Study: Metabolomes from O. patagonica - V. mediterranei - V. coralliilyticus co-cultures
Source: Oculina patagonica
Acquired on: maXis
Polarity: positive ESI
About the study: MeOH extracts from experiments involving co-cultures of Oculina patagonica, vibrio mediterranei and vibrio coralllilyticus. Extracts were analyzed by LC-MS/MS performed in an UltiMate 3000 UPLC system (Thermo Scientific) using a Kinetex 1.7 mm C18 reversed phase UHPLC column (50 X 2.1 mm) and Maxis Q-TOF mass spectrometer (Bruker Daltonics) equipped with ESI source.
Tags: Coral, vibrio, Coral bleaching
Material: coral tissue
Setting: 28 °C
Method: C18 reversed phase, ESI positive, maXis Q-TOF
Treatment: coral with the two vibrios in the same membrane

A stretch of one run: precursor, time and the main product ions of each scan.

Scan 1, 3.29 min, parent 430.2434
No., mz, RelativeIntensity
1, 110.0705, 28
2, 115.0914, 16
3, 123.1160, 22
4, 143.0753, 17
5, 159.0688, 27
6, 171.0784, 15
7, 180.0910, 17
8, 197.0672, 16
9, 216.1208, 100
10, 231.1125, 12
11, 270.1019, 12
12, 273.0344, 13
13, 273.1348, 13
14, 287.8197, 15

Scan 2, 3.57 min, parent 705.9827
No., mz, RelativeIntensity
1, 136.0415, 16
2, 155.0491, 21
3, 171.1518, 17
4, 173.1312, 20
5, 185.0330, 16
6, 195.0378, 22
7, 308.0999, 17
8, 508.6788, 16
9, 544.7125, 16
10, 602.0307, 37
11, 622.0479, 45
12, 643.9174, 16
13, 644.0057, 100
14, 645.0193, 24

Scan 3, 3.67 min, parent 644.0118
No., mz, RelativeIntensity
1, 166.0619, 21
2, 185.0889, 16
3, 251.9526, 14
4, 266.0482, 16
5, 288.8018, 16
6, 321.0687, 15
7, 390.1006, 14
8, 519.5050, 15
9, 537.0095, 22
10, 582.0198, 17
11, 590.3900, 19
12, 602.0200, 100
13, 603.0375, 20
14, 644.0107, 85

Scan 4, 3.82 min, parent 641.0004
No., mz, RelativeIntensity
1, 136.0752, 12
2, 167.0196, 13
3, 173.1241, 12
4, 214.9159, 12
5, 231.0668, 13
6, 254.8930, 13
7, 280.1623, 16
8, 314.8475, 17
9, 473.0176, 13
10, 518.0127, 12
11, 566.9173, 13
12, 573.2981, 15
13, 602.0230, 100
14, 602.1635, 12

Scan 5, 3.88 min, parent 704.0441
No., mz, RelativeIntensity
1, 156.0961, 15
2, 207.1093, 16
3, 216.1081, 14
4, 227.0339, 14
5, 263.1456, 15
6, 291.1433, 17
7, 400.1082, 14
8, 441.1051, 14
9, 568.3906, 16
10, 602.0256, 22
11, 622.0532, 20
12, 644.0081, 100
13, 645.0091, 22
14, 663.9481, 16

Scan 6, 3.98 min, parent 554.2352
No., mz, RelativeIntensity
1, 135.0643, 15
2, 137.0616, 28
3, 179.1016, 25
4, 189.1296, 16
5, 231.1640, 18
6, 250.1926, 21
7, 277.1798, 100
8, 278.1834, 29
9, 351.2120, 34
10, 352.2144, 22
11, 369.2215, 21
12, 378.0461, 16
13, 433.8752, 15
14, 441.1648, 24

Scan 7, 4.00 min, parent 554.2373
No., mz, RelativeIntensity
1, 111.0439, 21
2, 123.0844, 22
3, 137.0583, 100
4, 138.0619, 29
5, 149.0965, 33
6, 203.1646, 31
7, 231.1741, 55
8, 277.1796, 71
9, 278.1848, 35
10, 282.9698, 21
11, 305.0642, 21
12, 351.2142, 47
13, 352.2168, 25
14, 364.2057, 21

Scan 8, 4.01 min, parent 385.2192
No., mz, RelativeIntensity
1, 100.0586, 10
2, 140.0686, 17
3, 149.0980, 9
4, 179.1053, 9
5, 209.0412, 12
6, 281.0310, 8
7, 285.1154, 7
8, 285.1738, 10
9, 289.9917, 19
10, 313.1971, 6
11, 316.9428, 8
12, 340.3676, 10
13, 385.2174, 100

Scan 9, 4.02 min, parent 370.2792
No., mz, RelativeIntensity
1, 113.0171, 68
2, 182.1951, 49
3, 204.8903, 54
4, 229.9174, 49
5, 247.9386, 53
6, 261.1982, 71
7, 270.9731, 60
8, 283.1102, 58
9, 288.2893, 100
10, 290.9753, 56
11, 300.9843, 75
12, 303.2188, 51
13, 323.1924, 55
14, 352.2579, 71

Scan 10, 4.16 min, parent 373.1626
No., mz, RelativeIntensity
1, 95.0361, 17
2, 125.0570, 38
3, 142.0639, 16
4, 155.0818, 17
5, 157.0963, 22
6, 163.1078, 61
7, 171.1737, 16
8, 181.1196, 60
9, 229.9252, 18
10, 251.9625, 20
11, 258.9696, 16
12, 270.9755, 17
13, 297.2000, 21
14, 373.1577, 100

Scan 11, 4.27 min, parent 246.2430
No., mz, RelativeIntensity
1, 102.0998, 40
2, 106.0847, 34
3, 148.0741, 24
4, 158.9532, 16
5, 162.9654, 17
6, 170.0395, 20
7, 174.9977, 18
8, 179.0628, 20
9, 180.1091, 16
10, 181.0752, 25
11, 200.1917, 16
12, 202.2373, 26
13, 228.2387, 100
14, 244.2054, 21

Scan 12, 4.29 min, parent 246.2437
No., mz, RelativeIntensity
1, 102.0893, 25
2, 102.1037, 28
3, 106.0906, 100
4, 137.0721, 24
5, 156.0946, 21
6, 161.0638, 25
7, 199.0195, 22
8, 202.2175, 50
9, 203.0427, 17
10, 226.1785, 24
11, 228.2308, 73
12, 228.2609, 25
13, 229.2106, 16
14, 229.2418, 29

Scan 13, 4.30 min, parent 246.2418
No., mz, RelativeIntensity
1, 102.0997, 30
2, 116.0526, 12
3, 135.1217, 12
4, 137.0665, 21
5, 145.0130, 9
6, 160.8925, 10
7, 164.1550, 13
8, 186.1016, 12
9, 192.1064, 15
10, 202.2068, 11
11, 207.0502, 11
12, 229.2406, 13
13, 244.2213, 14
14, 246.2445, 100

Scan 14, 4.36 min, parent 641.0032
No., mz, RelativeIntensity
1, 183.1510, 23
2, 184.1308, 18
3, 220.0587, 21
4, 291.9316, 19
5, 299.0272, 19
6, 458.1898, 22
7, 467.1383, 26
8, 468.1182, 17
9, 491.0195, 17
10, 581.9964, 20
11, 602.0253, 100
12, 602.0664, 38
13, 602.9803, 18
14, 637.2411, 19

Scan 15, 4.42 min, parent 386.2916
No., mz, RelativeIntensity
1, 107.0442, 16
2, 107.0861, 14
3, 135.0779, 100
4, 145.1097, 20
5, 149.0478, 15
6, 174.0956, 11
7, 177.0902, 10
8, 189.0941, 16
9, 189.1681, 15
10, 209.1146, 10
11, 218.8750, 11
12, 251.0708, 15
13, 259.1378, 14
14, 302.1250, 19

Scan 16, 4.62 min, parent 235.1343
No., mz, RelativeIntensity
1, 109.0619, 9
2, 110.0697, 7
3, 119.0874, 7
4, 121.0939, 10
5, 135.1011, 10
6, 136.1114, 20
7, 137.0981, 7
8, 142.0741, 8
9, 148.0830, 10
10, 150.1383, 13
11, 157.1001, 11
12, 169.0914, 10
13, 178.1214, 100
14, 208.0760, 9

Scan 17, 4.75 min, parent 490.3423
No., mz, RelativeIntensity
1, 109.0894, 25
2, 127.0388, 30
3, 131.0934, 26
4, 145.0529, 26
5, 148.0849, 20
6, 159.1122, 22
7, 222.0818, 33
8, 257.2400, 19
9, 262.2338, 23
10, 274.2425, 21
11, 275.2504, 21
12, 292.2682, 100
13, 293.2853, 19
14, 454.3194, 18

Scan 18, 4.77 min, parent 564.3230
No., mz, RelativeIntensity
1, 104.1068, 31
2, 184.0714, 100
3, 185.0718, 9
4, 187.0255, 8
5, 237.0820, 8
6, 275.1162, 10
7, 286.0474, 8
8, 361.0600, 7
9, 384.2010, 7
10, 426.2298, 8
11, 517.2806, 10
12, 546.3251, 15
13, 547.3260, 12
14, 564.3300, 14

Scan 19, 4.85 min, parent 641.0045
No., mz, RelativeIntensity
1, 169.0957, 24
2, 180.9894, 22
3, 184.0774, 22
4, 230.0893, 27
5, 278.1003, 22
6, 309.9805, 28
7, 353.2048, 28
8, 405.1856, 21
9, 455.0057, 26
10, 475.1185, 26
11, 526.3365, 23
12, 540.5960, 29
13, 592.2733, 23
14, 602.0176, 100

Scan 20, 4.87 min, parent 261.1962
No., mz, RelativeIntensity
1, 143.0914, 3
2, 147.0560, 8
3, 149.0736, 14
4, 153.0448, 3
5, 161.0707, 4
6, 162.0791, 23
7, 163.0845, 3
8, 180.8733, 4
9, 189.1022, 3
10, 191.1425, 3
11, 201.0925, 4
12, 226.2510, 4
13, 233.1081, 5
14, 261.1964, 100

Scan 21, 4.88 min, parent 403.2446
No., mz, RelativeIntensity
1, 110.9708, 12
2, 127.0299, 18
3, 131.0813, 12
4, 141.0416, 11
5, 145.1000, 17
6, 177.0516, 12
7, 202.9671, 11
8, 226.0779, 11
9, 243.0417, 13
10, 303.0374, 12
11, 346.2568, 12
12, 346.2802, 12
13, 401.2199, 14
14, 403.2393, 100

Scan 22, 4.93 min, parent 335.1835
No., mz, RelativeIntensity
1, 105.0594, 9
2, 147.0929, 8
3, 170.1008, 8
4, 171.1093, 8
5, 172.1220, 7
6, 174.0352, 9
7, 186.0744, 9
8, 192.1725, 8
9, 195.0669, 12
10, 202.1052, 10
11, 205.0754, 9
12, 227.1008, 8
13, 233.1479, 9
14, 335.1820, 100

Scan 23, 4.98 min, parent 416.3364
No., mz, RelativeIntensity
1, 207.9699, 11
2, 211.0907, 12
3, 217.0466, 12
4, 233.0470, 13
5, 239.0887, 11
6, 252.2268, 12
7, 255.0966, 12
8, 287.1088, 16
9, 301.1604, 14
10, 313.1945, 11
11, 339.2195, 11
12, 339.2550, 36
13, 389.2476, 12
14, 416.3383, 100

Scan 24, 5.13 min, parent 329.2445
No., mz, RelativeIntensity
1, 117.1162, 73
2, 129.0773, 62
3, 131.0907, 64
4, 149.1317, 62
5, 161.1316, 54
6, 173.1318, 100
7, 193.0975, 57
8, 195.1508, 58
9, 229.0895, 87
10, 231.1656, 69
11, 239.1766, 59
12, 264.0771, 59
13, 287.2090, 54
14, 289.1044, 75

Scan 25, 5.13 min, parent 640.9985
No., mz, RelativeIntensity
1, 147.1188, 30
2, 195.1134, 36
3, 211.0887, 31
4, 262.2668, 31
5, 332.1447, 41
6, 396.2339, 29
7, 403.2372, 34
8, 444.1786, 33
9, 518.4981, 34
10, 540.0187, 40
11, 602.0211, 100
12, 603.0261, 31
13, 611.0336, 32
14, 639.2806, 36

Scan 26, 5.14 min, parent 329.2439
No., mz, RelativeIntensity
1, 98.9829, 49
2, 119.0846, 58
3, 131.0871, 61
4, 133.1049, 52
5, 136.0587, 60
6, 143.0798, 58
7, 173.1347, 100
8, 191.1092, 54
9, 193.0835, 49
10, 218.1430, 50
11, 227.0724, 49
12, 259.1673, 51
13, 264.1810, 57
14, 276.2220, 49

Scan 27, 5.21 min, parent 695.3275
No., mz, RelativeIntensity
1, 145.0135, 27
2, 145.0977, 36
3, 145.1116, 34
4, 171.1212, 31
5, 173.1289, 29
6, 184.0816, 28
7, 219.1124, 30
8, 219.9604, 28
9, 259.1968, 24
10, 419.8570, 26
11, 429.0552, 28
12, 503.6763, 25
13, 535.2609, 30
14, 695.3298, 100

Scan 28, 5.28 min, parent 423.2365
No., mz, RelativeIntensity
1, 135.0823, 14
2, 150.1069, 16
3, 181.0847, 11
4, 207.1263, 11
5, 223.0609, 18
6, 229.0556, 17
7, 229.0757, 17
8, 244.1038, 14
9, 249.0465, 12
10, 281.1050, 11
11, 290.1787, 13
12, 331.1847, 11
13, 379.9942, 17
14, 423.2409, 100

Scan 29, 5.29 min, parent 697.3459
No., mz, RelativeIntensity
1, 115.9593, 2
2, 147.1223, 1
3, 163.1371, 1
4, 171.0387, 1
5, 195.1088, 2
6, 347.1046, 3
7, 352.2607, 1
8, 357.1400, 1
9, 357.1662, 2
10, 357.6590, 2
11, 535.2906, 14
12, 536.2987, 3
13, 537.2953, 3
14, 697.3415, 100

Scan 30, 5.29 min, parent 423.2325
No., mz, RelativeIntensity
1, 99.0802, 92
2, 108.0170, 87
3, 113.9671, 70
4, 121.0313, 60
5, 157.1018, 100
6, 173.1173, 60
7, 177.0954, 57
8, 220.9288, 71
9, 273.0960, 74
10, 295.1187, 55
11, 319.1505, 63
12, 333.1334, 57
13, 339.0465, 83
14, 360.3052, 57
